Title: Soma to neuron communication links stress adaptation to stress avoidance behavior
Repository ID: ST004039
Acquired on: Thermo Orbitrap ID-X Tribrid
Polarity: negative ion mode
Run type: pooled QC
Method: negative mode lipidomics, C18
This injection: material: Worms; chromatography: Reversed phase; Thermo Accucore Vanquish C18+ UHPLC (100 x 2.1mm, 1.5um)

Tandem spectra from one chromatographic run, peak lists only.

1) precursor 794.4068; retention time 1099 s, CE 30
- 60-100%: 141.017
- 5-25%: 142.020; 143.036; 776.483
- 0-5%: 149.897; 651.605; 720.185

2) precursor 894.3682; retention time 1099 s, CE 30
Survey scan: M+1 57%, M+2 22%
- 60-100%: 100.934
- 25-60%: 158.975
- 5-25%: 116.072; 243.086; 254.855; 647.961; 650.602

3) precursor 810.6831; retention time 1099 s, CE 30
- 60-100%: 100.934; 158.975
- 0-5%: 101.934

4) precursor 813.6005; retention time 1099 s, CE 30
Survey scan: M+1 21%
- 60-100%: 100.934; 158.975
- 25-60%: 101.933; 102.931; 159.976
- 5-25%: 95.920; 123.971; 160.975; 243.179; 333.948; 795.954

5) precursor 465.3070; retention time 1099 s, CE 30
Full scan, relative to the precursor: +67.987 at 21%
- 60-100%: 59.014
- 25-60%: 405.289
- 5-25%: 58.624; 71.552; 168.701; 287.014

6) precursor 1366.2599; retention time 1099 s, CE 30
- 60-100%: 151.126; 372.828; 454.161; 867.920

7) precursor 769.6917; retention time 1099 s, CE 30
- 60-100%: 116.929
- 25-60%: 100.933; 117.056
- 5-25%: 116.973; 390.760

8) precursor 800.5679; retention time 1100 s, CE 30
- 60-100%: 295.264
- 25-60%: 148.952; 325.312
- 5-25%: 267.233; 281.249; 339.328; 353.343
- 0-5%: 140.012; 296.268; 522.356

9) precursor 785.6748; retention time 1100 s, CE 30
- 60-100%: 100.934; 158.975; 336.956; 428.164

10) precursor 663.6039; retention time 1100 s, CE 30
- 60-100%: 100.933; 158.976; 282.039; 634.374

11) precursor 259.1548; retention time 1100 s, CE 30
- 60-100%: 87.009
- 25-60%: 59.014; 259.156

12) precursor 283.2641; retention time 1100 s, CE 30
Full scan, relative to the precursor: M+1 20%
- 60-100%: 283.264
- 0-5%: 201.025

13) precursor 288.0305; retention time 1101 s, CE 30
- 60-100%: 59.014
- 5-25%: 185.963; 203.973; 227.973
- 0-5%: 228.982

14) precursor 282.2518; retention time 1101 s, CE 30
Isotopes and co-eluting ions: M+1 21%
- 60-100%: 282.252
- 5-25%: 50.867; 59.563; 65.495; 67.209; 94.757; 101.060; 107.345; 125.646; 127.565

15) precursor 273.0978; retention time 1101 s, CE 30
- 60-100%: 59.014; 87.009; 213.077; 273.100
- 25-60%: 169.172

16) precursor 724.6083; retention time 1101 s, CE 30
- 60-100%: 100.934; 158.976; 169.989; 281.211; 289.876

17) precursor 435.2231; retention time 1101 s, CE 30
- 60-100%: 59.014; 132.299

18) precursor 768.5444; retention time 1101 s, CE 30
- 60-100%: 116.929
- 25-60%: 81.989; 137.997; 158.975; 296.062; 663.150

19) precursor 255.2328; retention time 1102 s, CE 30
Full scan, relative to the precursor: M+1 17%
- 60-100%: 255.233
- 0-5%: 71.009

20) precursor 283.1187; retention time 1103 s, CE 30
- 60-100%: 201.025

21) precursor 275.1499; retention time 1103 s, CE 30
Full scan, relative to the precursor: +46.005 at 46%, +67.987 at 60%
- 60-100%: 275.154
- 25-60%: 52.372; 55.507; 112.636; 141.709

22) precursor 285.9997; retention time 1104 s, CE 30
- 60-100%: 59.014
- 5-25%: 57.012; 162.911

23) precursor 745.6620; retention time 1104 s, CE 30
- 60-100%: 685.645
- 25-60%: 100.934; 152.997; 303.236; 305.248; 326.217
- 5-25%: 417.151

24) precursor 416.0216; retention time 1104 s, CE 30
- 60-100%: 59.014
- 5-25%: 82.079; 82.113; 85.923; 169.153; 279.259

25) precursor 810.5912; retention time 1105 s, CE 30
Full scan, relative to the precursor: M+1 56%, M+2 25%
- 60-100%: 100.933; 158.975
- 5-25%: 115.921; 281.248
- 0-5%: 101.934; 159.066; 159.976; 728.560

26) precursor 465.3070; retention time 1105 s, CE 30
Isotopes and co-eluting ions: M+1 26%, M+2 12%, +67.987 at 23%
- 60-100%: 59.014
- 25-60%: 405.287
- 5-25%: 107.853; 133.841

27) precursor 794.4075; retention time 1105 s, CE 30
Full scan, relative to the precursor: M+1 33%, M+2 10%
- 60-100%: 100.934; 131.925; 158.975; 432.024

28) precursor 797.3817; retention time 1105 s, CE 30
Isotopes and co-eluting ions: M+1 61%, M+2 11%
- 60-100%: 112.986
- 25-60%: 155.119; 182.090; 213.115; 560.430; 577.426

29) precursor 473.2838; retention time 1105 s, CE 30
- 60-100%: 473.283
- 25-60%: 59.014
- 5-25%: 51.973; 87.009; 428.273

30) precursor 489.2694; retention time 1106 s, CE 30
- 60-100%: 54.388; 61.934; 86.213; 92.230; 97.345; 161.545; 267.268; 340.941

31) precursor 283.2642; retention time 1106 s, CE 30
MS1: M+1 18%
- 60-100%: 283.264
- 0-5%: 201.025

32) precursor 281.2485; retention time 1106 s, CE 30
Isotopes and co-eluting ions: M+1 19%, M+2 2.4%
- 60-100%: 281.248
- 0-5%: 57.135

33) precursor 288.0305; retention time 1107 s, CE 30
- 60-100%: 59.014
- 5-25%: 185.963; 203.973; 227.973
- 0-5%: 228.980

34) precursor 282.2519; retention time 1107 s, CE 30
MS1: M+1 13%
- 60-100%: 282.252
- 5-25%: 62.824; 140.626; 201.027; 276.970

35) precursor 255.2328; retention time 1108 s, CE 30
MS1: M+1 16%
- 60-100%: 255.233
- 0-5%: 173.046

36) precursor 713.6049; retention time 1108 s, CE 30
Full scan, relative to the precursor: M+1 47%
- 60-100%: 653.622
- 5-25%: 185.028; 354.756; 528.771; 669.324

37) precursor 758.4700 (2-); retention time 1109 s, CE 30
- 60-100%: 303.233
- 25-60%: 277.218
- 5-25%: 152.996; 275.201; 304.237; 305.249; 439.225

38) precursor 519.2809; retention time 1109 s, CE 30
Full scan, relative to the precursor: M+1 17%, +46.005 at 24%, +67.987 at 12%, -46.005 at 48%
- 60-100%: 59.014; 100.933
- 25-60%: 61.913; 61.927; 113.061; 333.341

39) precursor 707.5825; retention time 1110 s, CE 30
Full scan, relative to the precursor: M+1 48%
- 60-100%: 100.934; 113.380; 116.801; 158.976; 263.575

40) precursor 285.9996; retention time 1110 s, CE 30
- 60-100%: 59.014
- 5-25%: 78.013; 97.899

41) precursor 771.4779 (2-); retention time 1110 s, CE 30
- 60-100%: 303.233
- 5-25%: 152.996; 304.236; 439.226

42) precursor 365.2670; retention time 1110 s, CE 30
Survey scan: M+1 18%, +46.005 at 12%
- 60-100%: 283.264
- 5-25%: 63.780; 85.202; 365.267

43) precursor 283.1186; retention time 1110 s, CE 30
- 60-100%: 201.025

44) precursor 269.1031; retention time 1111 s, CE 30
- 60-100%: 56.083; 56.988; 82.896

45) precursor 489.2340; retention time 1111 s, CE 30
- 60-100%: 59.014; 100.934
- 25-60%: 87.009; 169.080

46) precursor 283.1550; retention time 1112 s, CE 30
- 60-100%: 201.026

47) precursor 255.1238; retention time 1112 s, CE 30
- 60-100%: 173.045

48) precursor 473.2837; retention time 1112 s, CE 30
- 60-100%: 473.282
- 25-60%: 59.014
- 5-25%: 97.066; 340.898

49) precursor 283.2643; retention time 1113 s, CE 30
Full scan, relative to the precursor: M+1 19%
- 60-100%: 283.264
- 0-5%: 201.024

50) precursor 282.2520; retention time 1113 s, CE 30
- 60-100%: 282.252
- 5-25%: 101.087; 145.884; 242.292

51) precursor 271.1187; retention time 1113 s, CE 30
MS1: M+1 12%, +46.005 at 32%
- 60-100%: 271.120
- 25-60%: 59.014
